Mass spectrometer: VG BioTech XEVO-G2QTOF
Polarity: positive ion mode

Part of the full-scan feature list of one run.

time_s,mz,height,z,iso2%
5,223.062,1.2e2,-,-
6,130.011,1.9e2,-,-
6,143.038,1.3e2,-,-
6,118.943,2.9e2,-,-
6,97.967,1.3e2,-,-
7,113.961,2.3e2,-,-
7,147.928,1.3e2,-,-
7,159.971,1.9e2,-,-
7,112.954,1.2e2,-,-
8,142.964,1.4e2,-,-
8,161.970,1.2e2,-,-
9,145.955,1.5e2,-,-
10,107.949,1.6e2,-,-
10,169.979,1.3e2,-,-
10,117.938,1.7e2,-,-
10,118.942,3.2e2,-,-
10,153.126,1.2e2,-,-
12,147.929,1.6e2,-,-
12,145.934,1.4e2,-,-
12,258.887,1.4e2,-,-
12,184.981,1.3e2,-,-
12,97.966,1.3e2,-,-
12,186.979,1.2e2,-,-
12,159.966,3.7e2,-,-
13,130.007,2.9e2,-,-
13,97.969,1.9e2,-,-
14,158.004,4.5e2,-,-
14,159.970,1.3e2,-,-
14,236.939,1.2e2,-,-
14,199.991,1.5e2,-,-
15,113.966,3.2e2,-,-
15,149.932,2.2e2,-,-
15,130.011,1.8e2,-,-
15,96.960,1.9e2,-,-
16,159.962,3.9e2,-,-
16,145.929,2.5e2,-,-
16,145.956,1.5e2,-,-
17,182.984,3.5e2,-,-
17,142.962,1.8e2,-,-
17,118.945,1.5e2,-,-
17,182.963,1.4e2,-,-
18,107.949,1.7e2,-,-
18,106.990,1.6e2,-,-
18,159.969,4.0e2,-,-
18,163.941,2.6e2,-,-
18,145.928,2.5e2,-,-
19,135.948,2.8e2,-,-
19,159.959,1.4e2,-,-
19,139.961,1.9e2,-,-
21,169.976,1.8e2,-,-
21,146.936,1.2e2,-,-
21,107.950,2.3e2,-,-
21,142.959,2.3e2,-,-
22,159.966,3.4e2,-,-
22,143.960,3.3e2,-,-
22,96.960,1.3e2,-,-
23,147.932,2.1e2,-,-
23,97.968,2.2e2,-,-
24,140.994,1.4e2,-,-
24,182.959,1.8e2,-,-
24,106.990,1.7e2,-,-
25,102.012,1.4e2,-,-
26,156.965,1.9e2,-,-
26,130.012,1.2e2,-,-
26,169.974,1.4e2,-,-
27,145.929,2.9e2,-,-
27,97.967,2.0e2,-,-
27,147.931,1.4e2,-,-
27,117.930,1.5e2,-,-
27,241.884,1.3e2,-,-
28,97.972,1.2e2,-,-
30,163.940,3.8e2,-,-
30,159.961,3.3e2,-,-
31,113.959,1.5e2,-,-
31,171.992,2.6e2,-,-
31,182.960,1.3e2,-,-
32,159.966,3.4e2,-,-
32,156.962,1.4e2,-,-
33,184.985,2.4e2,-,-
34,130.006,2.4e2,-,-
34,107.948,1.7e2,-,-
34,182.965,1.4e2,-,-
34,156.966,1.9e2,-,-
35,135.944,4.4e2,-,-
35,130.009,2.8e2,-,-
35,143.961,2.1e2,-,-
35,154.968,1.2e2,-,-
36,163.935,2.2e2,-,-
36,106.990,1.4e2,-,-
36,159.961,1.9e2,-,-
37,139.961,1.9e2,-,-
37,171.992,1.6e2,-,-
37,96.960,1.5e2,-,-
37,145.928,2.5e2,-,-
37,158.004,3.7e2,-,-
37,97.966,1.3e2,-,-
38,159.967,3.3e2,-,-
38,128.970,1.5e2,-,-
38,169.981,1.4e2,-,-
38,112.954,1.2e2,-,-
